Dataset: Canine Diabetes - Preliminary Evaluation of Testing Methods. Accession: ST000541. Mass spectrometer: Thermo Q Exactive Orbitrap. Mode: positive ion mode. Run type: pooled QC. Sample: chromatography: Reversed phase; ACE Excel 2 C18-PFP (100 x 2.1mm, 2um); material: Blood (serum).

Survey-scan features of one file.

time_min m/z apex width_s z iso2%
0.65 215.0696 2.4e6 2 1 -
0.65 110.0419 2.0e6 2 - -
0.65 267.0830 1.6e6 2 1 -
0.65 107.0791 1.5e6 3 1 6
0.65 335.0702 1.2e6 2 1 -
0.65 319.0966 1.2e6 2 1 -
0.65 214.0687 9.6e5 2 - -
0.65 82.0263 9.0e5 2 - -
0.67 162.0846 1.2e6 2 - -
0.67 176.1003 8.3e5 2 - -
0.67 124.0943 9.5e5 4 - -
0.67 156.0766 1.1e7 2 1 1
0.68 193.1161 8.0e6 2 1 1
0.68 223.0741 1.0e7 2 1 4
0.68 241.0304 8.1e6 2 1 9
0.68 209.0898 3.3e6 2 1 2
0.68 181.1268 1.7e6 1 1 -
0.68 76.0393 1.1e6 2 - -
0.69 175.1186 3.5e7 2 1 -
0.69 106.0498 7.3e6 2 1 -
0.69 187.1079 1.6e6 2 1 -
0.69 151.5549 1.6e6 2 - -
0.69 163.0628 9.6e5 2 2 -
0.69 204.1344 1.9e6 2 1 -
0.69 142.5496 1.7e6 2 - -
0.69 154.0576 1.5e6 2 2 -
0.69 88.0231 1.7e6 3 - -
0.70 114.5622 2.5e6 2 - -
0.70 79.0179 2.2e6 3 - -
0.70 110.0712 9.2e5 2 1 -
0.70 114.0605 2.6e7 2 1 -
0.70 227.1132 7.6e6 2 1 1
0.70 126.0218 7.4e6 2 1 6
0.70 90.5258 6.5e6 3 - -
0.70 141.9584 5.8e6 3 1 2
0.70 159.9689 3.4e6 3 1 -
0.70 198.0868 2.1e6 2 1 -
0.70 158.9610 9.7e5 4 - -
0.70 88.0393 8.4e5 2 - -
0.70 152.0816 8.3e5 2 1 -
0.70 170.0920 5.4e7 2 1 -
0.70 134.0445 1.7e7 2 1 1
0.70 182.9848 2.9e6 3 - -
0.70 116.0341 1.2e6 2 1 -
0.70 158.0026 1.1e6 4 - -
0.70 124.0868 1.0e6 2 - -
0.71 99.5311 4.3e6 3 - -
0.71 90.0549 1.3e7 2 1 1
0.72 120.0654 1.2e7 2 - -
0.72 262.9970 9.7e6 2 1 2
0.72 235.0022 2.0e6 2 1 -
0.72 102.0549 9.0e5 2 - -
0.72 132.0653 1.3e7 2 1 -
0.72 281.0076 1.9e6 2 1 -
0.73 119.0814 9.5e5 4 1 -
0.74 241.1287 4.6e6 2 1 1
0.75 121.0683 4.6e6 4 1 -
0.76 148.0601 7.5e6 2 1 1
0.76 172.9560 9.1e5 4 1 33
0.77 176.1025 1.4e7 2 1 1
0.77 159.0761 2.5e6 2 1 1
0.77 118.0861 3.2e6 7 - -
0.78 125.9861 3.9e6 71 - -
0.78 143.9965 2.5e6 71 1 -
0.79 87.0440 1.3e6 3 1 -
0.79 104.0705 1.8e7 3 1 -
0.80 158.9610 8.5e5 63 - -
0.84 116.0705 2.9e7 2 1 -
0.85 140.0679 1.0e6 4 1 -
0.85 159.9688 3.9e6 65 1 -
0.85 182.9847 3.1e6 65 1 -
0.88 88.0231 2.6e6 65 - -
0.88 135.0953 3.1e7 2 1 -
0.88 157.0773 8.8e5 2 - -
0.89 162.0756 1.1e7 2 1 1
0.89 141.9584 6.1e6 65 - -
0.91 227.1243 4.4e6 2 1 -
0.91 114.0661 3.3e7 2 1 -
0.91 104.0705 1.2e7 2 1 -
0.91 249.1062 2.9e6 2 1 -
0.92 136.0479 3.5e6 3 1 -
0.95 139.0421 3.4e6 2 1 4
0.95 161.0239 2.2e6 2 1 4
1.01 140.0679 1.1e6 36 - -
1.02 269.0616 8.5e6 2 1 8
1.02 136.0426 2.5e6 2 1 4
1.10 118.0861 2.7e7 2 1 -
1.10 72.0808 1.5e6 2 1 -
1.27 102.0338 1.6e6 62 - -
1.29 167.0124 8.4e5 70 - -
1.29 90.5258 1.0e7 64 - -
1.31 81.5205 8.6e5 64 - -
1.34 139.9820 8.7e5 66 - -
1.37 150.0580 1.9e7 3 1 4
1.37 133.0316 1.7e6 3 1 4
1.37 99.5311 5.3e6 65 - -
1.44 79.0179 3.2e6 66 - -
1.44 70.0125 8.9e5 65 - -
1.44 129.0518 1.4e6 3 1 -
1.56 105.0368 2.2e6 3 1 6
1.76 136.9530 9.2e5 65 - -
1.76 102.9701 1.7e6 66 - -
1.77 118.9425 1.1e6 65 - -
1.78 84.9596 1.1e6 66 - -
1.85 157.0202 2.4e6 8 - -
1.85 276.9858 9.6e5 8 1 -
1.85 154.5177 6.5e6 7 1 -
1.85 166.0257 1.4e6 6 - -
1.86 136.5071 1.2e6 8 - -
1.87 308.0201 1.7e7 4 2 -
1.87 423.0068 1.2e6 5 1 -
1.87 615.0339 1.0e6 4 1 7
1.87 438.9791 2.1e6 4 - -
1.87 409.0184 1.3e6 4 - -
1.88 408.0459 8.6e5 4 1 -
1.88 215.0155 1.0e8 4 1 2
1.88 129.0180 7.2e7 4 1 -
1.88 147.0284 4.1e7 4 - -
1.88 139.0023 1.1e7 4 - -
1.88 210.0604 9.9e7 4 1 1
1.88 175.0233 3.7e7 4 1 1
1.88 193.0338 2.4e7 4 1 2
1.88 157.0129 1.4e7 4 1 -
1.88 238.0913 9.1e6 4 1 2
1.88 216.0801 7.5e6 4 - -
1.88 111.0075 4.1e6 4 - -
1.88 199.0538 2.0e6 4 - -
1.88 230.9895 1.3e6 4 1 -
1.88 413.0623 1.0e6 4 1 -
1.89 221.0355 7.8e6 4 - -
1.89 311.0301 3.9e6 3 1 3
1.89 309.0224 1.2e6 3 - -
1.89 437.9714 8.8e5 4 - -
1.89 407.0422 6.4e6 4 - -
1.89 134.0347 5.6e6 4 - -
1.89 118.0860 4.0e6 10 1 -
1.89 152.0452 3.2e6 4 - -
1.89 181.0433 2.7e6 4 - -
1.89 148.0317 2.3e6 4 - -
1.89 163.0328 1.1e6 4 - -
1.89 83.0603 1.7e6 6 - -
1.90 212.0072 1.4e7 5 2 -
1.91 139.0499 8.7e5 3 - -
1.92 287.9792 1.1e6 7 - -
1.92 145.5125 7.4e6 8 - -
2.03 118.9424 1.0e6 16 - -
2.03 136.9530 9.2e5 14 - -
2.06 143.9965 2.3e6 14 - -
2.06 120.9806 8.4e5 15 - -
2.08 79.0178 3.1e6 16 - -
2.09 88.0231 2.4e6 15 - -
2.09 182.9847 2.1e6 15 1 25
2.09 141.9583 4.7e6 16 1 -
2.09 159.9688 3.4e6 15 - -
2.10 148.9755 8.4e5 14 1 -
2.12 90.5258 8.2e6 15 - -
2.12 125.9861 3.7e6 15 - -
2.12 102.9701 1.8e6 15 - -
2.13 84.9596 1.2e6 15 - -
2.17 119.5244 1.8e6 3 - -
2.18 206.9991 3.6e6 8 - -
2.19 132.1016 2.6e7 3 1 -
2.19 86.0963 1.6e6 3 1 -
2.20 150.0067 5.1e6 5 - -
2.20 162.5335 2.2e6 1 - -
2.20 194.9768 1.1e6 6 - -
2.20 151.0068 1.4e6 4 - -
2.20 140.0679 1.3e6 37 - -
2.21 329.0387 6.0e6 5 - -
2.21 299.0058 5.5e6 5 - -
2.21 139.0421 2.0e6 4 - -
2.21 289.0031 1.5e6 5 1 20
2.21 203.5418 1.3e6 4 - -
2.21 145.0289 1.2e8 4 1 5
2.21 191.0216 1.1e6 6 1 18
2.21 85.0104 9.8e5 1 - -
2.21 297.9977 9.7e5 4 - -
2.21 142.0206 6.9e7 5 1 3
2.21 143.0184 6.3e6 5 - -
2.21 161.0238 3.0e6 4 - -
2.21 269.0446 1.7e6 4 - -
2.21 160.9940 1.4e6 5 - -
2.22 105.0367 5.7e8 4 1 5
2.22 87.0262 1.6e7 4 1 5
2.22 204.0378 1.1e6 4 - -
2.22 77.0054 8.8e5 4 - -
2.22 123.0471 9.3e6 4 - -
2.22 140.0736 7.3e6 5 - -
2.22 142.5223 6.5e6 5 - -
2.22 106.0361 4.9e6 4 - -
2.22 203.0403 7.4e6 4 - -
2.22 85.0105 8.5e5 1 - -
2.23 289.0507 1.0e6 4 - -
2.23 179.0042 9.5e5 6 - -
2.26 101.5140 1.9e6 8 - -
2.26 99.0112 1.1e6 4 - -
2.26 110.5192 1.2e7 4 - -
2.26 222.9714 2.7e6 4 1 6
2.26 122.0271 1.6e6 4 - -
2.46 142.1643 2.8e7 4 1 1
